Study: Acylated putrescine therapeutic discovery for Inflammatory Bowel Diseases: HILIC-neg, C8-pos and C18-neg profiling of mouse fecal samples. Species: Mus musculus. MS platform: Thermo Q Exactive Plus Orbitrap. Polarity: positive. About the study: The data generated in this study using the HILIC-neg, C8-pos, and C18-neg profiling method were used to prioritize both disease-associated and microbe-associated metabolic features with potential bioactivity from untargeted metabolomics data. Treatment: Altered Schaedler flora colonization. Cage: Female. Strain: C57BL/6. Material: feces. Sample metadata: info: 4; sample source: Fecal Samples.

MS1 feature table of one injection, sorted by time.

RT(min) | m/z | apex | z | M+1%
12.01 | 947.747 | 2.7e5 | 1 | 68
12.02 | 686.681 | 2.8e5 | 1 | 51
12.02 | 691.637 | 2.0e5 | - | -
12.03 | 817.707 | 1.8e5 | 1 | 58
12.06 | 838.786 | 4.6e5 | 1 | 65
12.06 | 843.743 | 1.8e5 | 1 | 65
12.07 | 884.767 | 4.4e5 | 1 | 21
12.09 | 369.352 | 1.1e6 | 1 | 29
12.09 | 668.635 | 8.3e5 | 1 | 50
12.09 | 673.590 | 7.2e5 | - | -
12.10 | 674.593 | 3.4e5 | 1 | 32
12.11 | 713.617 | 2.3e5 | 1 | 39
12.12 | 768.723 | 3.3e5 | - | -
12.14 | 725.620 | 1.0e6 | 1 | 54
12.14 | 769.727 | 2.0e5 | - | -
12.14 | 734.681 | 3.6e5 | 1 | 48
12.14 | 871.715 | 2.7e5 | - | -
12.14 | 875.668 | 2.3e5 | 1 | 69
12.14 | 864.801 | 2.2e5 | 1 | 67
12.15 | 1054.297 | 6.4e5 | 1 | 96
12.16 | 923.746 | 8.8e5 | - | -
12.16 | 870.712 | 4.3e5 | - | -
12.16 | 716.582 | 4.0e5 | 1 | 34
12.16 | 677.623 | 2.5e5 | - | -
12.18 | 227.183 | 3.3e5 | - | -
12.18 | 924.749 | 5.6e5 | 1 | 43
12.18 | 385.383 | 4.6e5 | 1 | 29
12.18 | 912.687 | 3.6e5 | 1 | 55
12.18 | 910.782 | 3.5e5 | - | -
12.18 | 890.889 | 2.6e5 | 1 | 55
12.18 | 854.810 | 2.5e5 | 1 | 65
12.18 | 715.579 | 8.7e5 | - | -
12.18 | 228.933 | 3.5e5 | - | -
12.18 | 665.623 | 3.5e5 | 1 | 47
12.18 | 761.575 | 2.7e5 | - | -
12.18 | 661.589 | 2.5e5 | 1 | 56
12.22 | 948.780 | 2.0e5 | - | -
12.23 | 852.802 | 1.1e6 | 1 | 59
12.23 | 857.757 | 4.7e5 | 1 | 56
12.23 | 713.621 | 4.3e5 | 1 | 48
